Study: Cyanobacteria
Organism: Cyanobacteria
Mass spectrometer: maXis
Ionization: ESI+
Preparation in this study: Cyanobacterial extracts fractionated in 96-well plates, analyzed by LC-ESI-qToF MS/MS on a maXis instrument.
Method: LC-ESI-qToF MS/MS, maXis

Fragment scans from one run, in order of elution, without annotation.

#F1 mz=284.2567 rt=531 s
266.2551	33
265.2498	45
247.2398	100
213.1902	37
185.1894	32
171.1578	40
139.1488	35
137.0956	33
135.1165	67
97.1015	33

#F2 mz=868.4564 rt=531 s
865.5484	64
748.5041	81
595.3038	63
525.2689	67
467.3216	63
349.1765	61
330.1639	65
305.6985	85
293.2138	100
237.1549	67

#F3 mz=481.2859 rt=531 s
471.7703	63
471.2576	70
446.2803	45
409.6975	37
409.2006	100
400.1895	33
368.1828	35
337.6795	42
232.0531	35
140.0233	35

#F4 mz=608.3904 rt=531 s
591.4492	67
565.2435	38
471.2570	52
339.2159	48
327.2706	40
327.2267	96
310.2817	50
309.2791	100
237.2285	39
158.9659	38

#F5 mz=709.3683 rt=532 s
694.4091	33
668.4047	33
667.4207	100
577.3096	34
416.9796	36
385.1819	34
191.1369	32
168.1000	42
114.9881	36
103.0769	32

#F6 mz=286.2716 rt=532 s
284.3384	17
284.2935	100
217.0955	17
209.0245	13
203.8755	14
182.1639	14
171.1164	15
153.1251	15
139.1114	25
107.0888	15

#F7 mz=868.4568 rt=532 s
804.5049	68
555.1658	63
466.5309	100
359.1750	61
327.2410	65
311.2063	66
253.1067	86
201.1741	61
158.9673	78
143.1035	69

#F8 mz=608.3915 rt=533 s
606.2633	22
605.4014	32
591.4399	22
566.8916	21
327.2223	22
310.2783	36
309.2823	100
275.1995	21
264.9356	22
164.9239	22

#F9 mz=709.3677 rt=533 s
705.5435	51
667.4011	100
638.2460	46
580.5367	46
527.2781	46
376.2912	53
294.9340	46
288.9166	58
221.9422	57
220.9354	47

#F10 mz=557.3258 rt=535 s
555.5510	100
538.4207	93
526.3234	97
448.2755	93
401.6666	93
348.1292	85
317.3405	87
215.0423	98
193.1559	90
184.8865	100

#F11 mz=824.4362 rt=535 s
614.3535	82
603.3078	97
438.1216	72
432.2026	100
393.1621	75
347.1461	87
308.0587	84
271.1446	82
226.9586	77
185.0407	75

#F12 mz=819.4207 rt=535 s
802.5662	36
638.3262	34
402.2983	38
401.2121	33
297.0632	37
233.1975	34
226.9485	32
212.0560	33
202.0730	40
200.1657	100
